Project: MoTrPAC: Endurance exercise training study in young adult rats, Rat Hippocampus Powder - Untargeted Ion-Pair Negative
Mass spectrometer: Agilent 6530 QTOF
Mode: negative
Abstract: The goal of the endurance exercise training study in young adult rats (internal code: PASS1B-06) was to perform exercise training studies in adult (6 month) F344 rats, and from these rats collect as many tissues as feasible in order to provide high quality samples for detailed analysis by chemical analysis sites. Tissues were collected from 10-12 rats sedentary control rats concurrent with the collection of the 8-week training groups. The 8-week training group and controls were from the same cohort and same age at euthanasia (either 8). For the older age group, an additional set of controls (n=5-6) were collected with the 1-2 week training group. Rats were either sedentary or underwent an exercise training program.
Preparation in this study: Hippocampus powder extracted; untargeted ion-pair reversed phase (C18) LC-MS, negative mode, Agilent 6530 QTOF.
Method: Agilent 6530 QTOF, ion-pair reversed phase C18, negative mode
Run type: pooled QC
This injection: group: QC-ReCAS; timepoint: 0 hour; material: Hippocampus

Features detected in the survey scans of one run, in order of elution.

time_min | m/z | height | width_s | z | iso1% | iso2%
14.59 | 399.320 | 6.8e2 | 8 | - | - | -
14.60 | 478.149 | 2.0e3 | 12 | - | - | -
14.60 | 822.036 | 1.9e3 | 12 | - | - | -
14.60 | 505.344 | 1.7e3 | 6 | - | - | -
14.60 | 468.284 | 1.6e3 | 17 | - | - | -
14.60 | 586.328 | 1.6e3 | 23 | - | - | -
14.60 | 1100.044 | 1.5e3 | 9 | - | - | -
14.60 | 985.017 | 1.5e3 | 8 | - | - | -
14.60 | 1144.047 | 1.4e3 | 9 | - | - | -
14.60 | 776.507 | 1.4e3 | 6 | - | - | -
14.60 | 394.173 | 1.3e3 | 8 | - | - | -
14.60 | 1114.031 | 1.2e3 | 14 | 1 | 80 | 95
14.60 | 1196.038 | 1.2e3 | 11 | - | - | -
14.60 | 1096.035 | 1.2e3 | 10 | - | - | -
14.60 | 1188.036 | 1.1e3 | 13 | - | - | -
14.60 | 1156.191 | 1.1e3 | 10 | - | - | -
14.60 | 481.302 | 1.0e3 | 10 | - | - | -
14.60 | 902.259 | 1.0e3 | 10 | - | - | -
14.60 | 994.030 | 1.0e3 | 9 | - | - | -
14.60 | 963.021 | 9.2e2 | 14 | - | - | -
14.60 | 1149.437 | 8.9e2 | 6 | - | - | -
14.60 | 1065.036 | 8.6e2 | 10 | - | - | -
14.60 | 1025.042 | 8.2e2 | 10 | - | - | -
14.60 | 1103.032 | 8.1e2 | 18 | - | - | -
14.60 | 634.283 | 7.5e2 | 11 | - | - | -
14.62 | 988.013 | 1.0e3 | 17 | - | - | -
14.62 | 557.177 | 1.0e3 | 7 | - | - | -
14.62 | 1050.999 | 9.5e2 | 7 | - | - | -
14.62 | 1032.261 | 7.9e2 | 6 | - | - | -
14.62 | 1119.022 | 7.5e2 | 8 | - | - | -
14.62 | 631.306 | 6.6e2 | 17 | - | - | -
14.64 | 754.522 | 1.8e3 | 6 | 1 | 72 | -
14.64 | 489.365 | 1.7e3 | 27 | - | - | -
14.64 | 390.312 | 1.6e3 | 20 | - | - | -
14.64 | 1180.042 | 1.5e3 | 21 | - | - | -
14.64 | 1170.044 | 1.3e3 | 8 | - | - | -
14.64 | 1162.037 | 1.3e3 | 9 | - | - | -
14.64 | 1032.038 | 1.3e3 | 10 | - | - | -
14.64 | 993.002 | 1.2e3 | 9 | - | - | -
14.64 | 1154.032 | 1.0e3 | 20 | - | - | -
14.64 | 882.614 | 1.0e3 | 28 | - | - | -
14.64 | 697.279 | 1.0e3 | 5 | - | - | -
14.64 | 469.028 | 8.7e2 | 17 | - | - | -
14.64 | 644.335 | 7.5e2 | 6 | - | - | -
14.64 | 1009.029 | 7.0e2 | 6 | - | - | -
14.64 | 912.020 | 6.8e2 | 10 | - | - | -
14.65 | 824.556 | 2.6e3 | 9 | 1 | 50 | -
14.65 | 1155.191 | 2.5e3 | 9 | - | - | -
14.65 | 130.944 | 2.4e3 | 31 | - | - | -
14.65 | 731.307 | 2.3e3 | 9 | 1 | 51 | -
14.65 | 353.199 | 1.9e3 | 4 | - | - | -
14.65 | 503.230 | 1.8e3 | 6 | - | - | -
14.65 | 755.385 | 1.7e3 | 5 | - | - | -
14.65 | 676.159 | 1.7e3 | 7 | - | - | -
14.65 | 507.208 | 1.5e3 | 5 | - | - | -
14.65 | 498.296 | 1.5e3 | 14 | - | - | -
14.65 | 1101.034 | 1.4e3 | 8 | - | - | -
14.65 | 761.136 | 1.4e3 | 6 | - | - | -
14.65 | 1076.984 | 1.3e3 | 12 | - | - | -
14.65 | 1194.045 | 1.3e3 | 16 | - | - | -
14.65 | 1122.024 | 1.2e3 | 15 | - | - | -
14.65 | 1064.458 | 1.1e3 | 7 | - | - | -
14.65 | 573.361 | 1.1e3 | 7 | - | - | -
14.65 | 1183.027 | 1.1e3 | 8 | - | - | -
14.65 | 1141.020 | 9.7e2 | 8 | - | - | -
14.65 | 980.500 | 9.0e2 | 5 | - | - | -
14.65 | 633.284 | 8.8e2 | 18 | - | - | -
14.65 | 1072.022 | 8.8e2 | 10 | - | - | -
14.65 | 931.087 | 8.8e2 | 5 | - | - | -
14.65 | 1056.034 | 7.8e2 | 5 | - | - | -
14.65 | 1095.023 | 7.8e2 | 14 | - | - | -
14.65 | 964.022 | 7.6e2 | 11 | - | - | -
14.65 | 141.017 | 7.6e2 | 7 | - | - | -
14.65 | 729.596 | 6.8e2 | 21 | - | - | -
14.65 | 1135.019 | 6.6e2 | 14 | - | - | -
14.65 | 732.619 | 6.6e2 | 14 | - | - | -
14.67 | 501.344 | 2.2e3 | 5 | - | - | -
14.67 | 475.175 | 1.9e3 | 10 | - | - | -
14.67 | 591.180 | 1.9e3 | 6 | - | - | -
14.67 | 560.152 | 1.6e3 | 10 | - | - | -
14.67 | 907.012 | 1.5e3 | 9 | 1 | 58 | -
14.67 | 846.114 | 1.3e3 | 5 | - | - | -
14.67 | 607.378 | 1.1e3 | 10 | - | - | -
14.67 | 738.058 | 1.1e3 | 9 | - | - | -
14.67 | 556.309 | 1.0e3 | 4 | - | - | -
14.67 | 1118.034 | 1.0e3 | 13 | - | - | -
14.67 | 1091.030 | 1.0e3 | 9 | - | - | -
14.67 | 840.362 | 9.9e2 | 4 | - | - | -
14.67 | 227.201 | 9.8e2 | 5 | - | - | -
14.67 | 1142.054 | 9.6e2 | 7 | - | - | -
14.67 | 551.317 | 9.5e2 | 22 | - | - | -
14.67 | 986.005 | 8.6e2 | 6 | - | - | -
14.67 | 1060.032 | 8.2e2 | 10 | - | - | -
14.67 | 806.619 | 7.7e2 | 24 | - | - | -
14.69 | 600.333 | 1.4e3 | 8 | - | - | -
14.69 | 653.081 | 1.3e3 | 11 | - | - | -
14.69 | 397.225 | 1.3e3 | 7 | - | - | -
14.69 | 1161.947 | 1.2e3 | 12 | - | - | -
14.69 | 563.127 | 1.2e3 | 12 | - | - | -
14.69 | 565.333 | 1.0e3 | 24 | - | - | -
